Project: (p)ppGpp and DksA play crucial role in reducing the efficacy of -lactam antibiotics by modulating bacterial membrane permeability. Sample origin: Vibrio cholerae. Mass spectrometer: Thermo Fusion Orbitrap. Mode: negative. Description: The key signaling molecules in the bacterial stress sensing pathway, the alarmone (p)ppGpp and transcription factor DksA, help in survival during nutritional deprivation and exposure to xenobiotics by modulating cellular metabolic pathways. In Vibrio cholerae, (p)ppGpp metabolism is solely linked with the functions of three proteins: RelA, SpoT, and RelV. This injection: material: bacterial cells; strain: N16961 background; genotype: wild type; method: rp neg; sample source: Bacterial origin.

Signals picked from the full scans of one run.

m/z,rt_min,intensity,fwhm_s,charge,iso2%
432.8656,8.55,5.7e3,35,-,-
286.9762,8.58,2.7e4,23,-,-
307.0026,8.58,2.6e4,32,-,-
333.0182,8.58,2.3e4,64,-,-
243.0061,8.58,1.8e4,36,-,-
537.9006,8.58,1.4e4,76,-,-
287.0325,8.58,1.4e4,67,-,-
342.0081,8.58,1.3e4,25,-,-
315.0276,8.58,1.0e4,51,-,-
418.9160,8.58,1.0e4,94,-,-
393.9758,8.58,7.2e3,25,-,-
237.0157,8.58,7.1e3,12,-,-
114.9338,8.58,6.5e3,25,-,-
508.8765,8.58,6.0e3,89,-,-
512.8788,8.58,5.8e3,11,-,-
288.9918,8.61,3.0e4,69,-,-
236.9957,8.61,2.1e4,52,-,-
321.0183,8.61,1.4e4,66,-,-
350.9285,8.61,1.2e4,94,-,-
371.9935,8.61,1.1e4,32,-,-
281.0058,8.61,9.4e3,48,-,-
543.2135,8.61,8.5e3,43,-,-
164.9272,8.64,2.9e4,280,-,-
325.0134,8.64,2.4e4,23,-,-
413.0256,8.64,1.4e4,55,-,-
343.9789,8.64,9.0e3,11,-,-
301.0482,8.64,8.7e3,51,-,-
497.0078,8.64,6.3e3,14,-,-
459.0108,8.64,5.9e3,16,-,-
278.9912,8.67,2.3e4,9,-,-
190.9937,8.67,2.1e4,37,-,-
174.9987,8.67,1.8e4,14,-,-
391.8970,8.67,1.8e4,107,-,-
436.8772,8.67,1.4e4,91,-,-
195.0050,8.67,1.4e4,18,-,-
327.9921,8.67,1.0e4,18,-,-
288.9367,8.67,9.0e3,74,-,-
454.9974,8.67,8.7e3,18,-,-
393.0194,8.67,7.8e3,37,-,-
369.0356,8.70,3.2e4,44,-,-
242.9862,8.70,3.1e4,36,-,-
197.9632,8.70,3.0e4,220,-,-
260.9967,8.70,2.8e4,36,-,-
294.9986,8.70,2.5e4,16,-,-
263.0122,8.70,2.0e4,16,-,-
227.0113,8.70,1.6e4,41,-,-
285.0168,8.70,1.5e4,59,-,-
215.9218,8.70,1.5e4,57,-,-
297.0170,8.70,1.3e4,60,-,-
252.9907,8.73,2.5e4,55,-,-
323.9095,8.73,2.5e4,131,-,-
269.0020,8.73,2.3e4,69,-,-
146.9613,8.73,1.8e4,69,-,-
365.0245,8.73,1.7e4,50,-,-
462.8786,8.73,1.6e4,197,-,-
396.9944,8.73,9.1e3,41,-,-
393.8940,8.73,8.4e3,69,-,-
311.0134,8.76,3.2e4,25,-,-
289.0080,8.76,3.0e4,55,-,-
257.0020,8.76,2.1e4,44,-,-
757.1692,8.76,1.9e4,12,-,-
202.9937,8.76,1.9e4,46,-,-
232.9148,8.76,1.7e4,108,-,-
312.9916,8.76,1.3e4,28,-,-
91.0115,8.76,1.2e4,55,-,-
251.0114,8.76,1.1e4,41,-,-
219.0051,8.76,8.7e3,48,-,-
159.0073,8.76,8.4e3,16,-,-
347.0338,8.76,8.3e3,36,-,-
212.9982,8.76,8.0e3,18,-,-
292.9870,8.79,3.0e4,30,-,-
218.9887,8.79,2.3e4,25,-,-
351.0450,8.79,1.6e4,46,-,-
235.0001,8.79,1.5e4,68,-,-
300.9686,8.79,1.4e4,11,-,-
352.9880,8.79,1.3e4,53,-,-
224.9793,8.79,1.2e4,11,-,-
376.9038,8.79,1.2e4,30,-,-
498.9162,8.79,8.7e3,34,-,-
383.0151,8.82,3.3e4,52,-,-
267.0063,8.82,2.4e4,57,-,-
174.0019,8.82,1.8e4,121,-,-
91.0141,8.82,1.8e4,50,-,-
279.1274,8.82,1.4e4,9,-,-
342.0025,8.82,1.3e4,21,-,-
200.9981,8.82,1.2e4,43,-,-
531.8836,8.82,1.1e4,75,-,-
369.0193,8.82,9.8e3,50,-,-
356.0236,8.82,9.1e3,36,-,-
395.0350,8.82,7.9e3,48,-,-
409.0304,8.82,7.7e3,9,-,-
228.9636,8.82,7.5e3,25,-,-
401.0418,8.85,2.3e4,52,-,-
368.8898,8.85,2.0e4,103,-,-
327.0050,8.85,2.0e4,30,-,-
298.9965,8.85,1.6e4,57,-,-
487.0037,8.85,1.0e4,23,-,-
403.9995,8.85,1.0e4,16,-,-
324.9931,8.88,2.7e4,48,-,-
514.8934,8.88,2.7e4,119,-,-
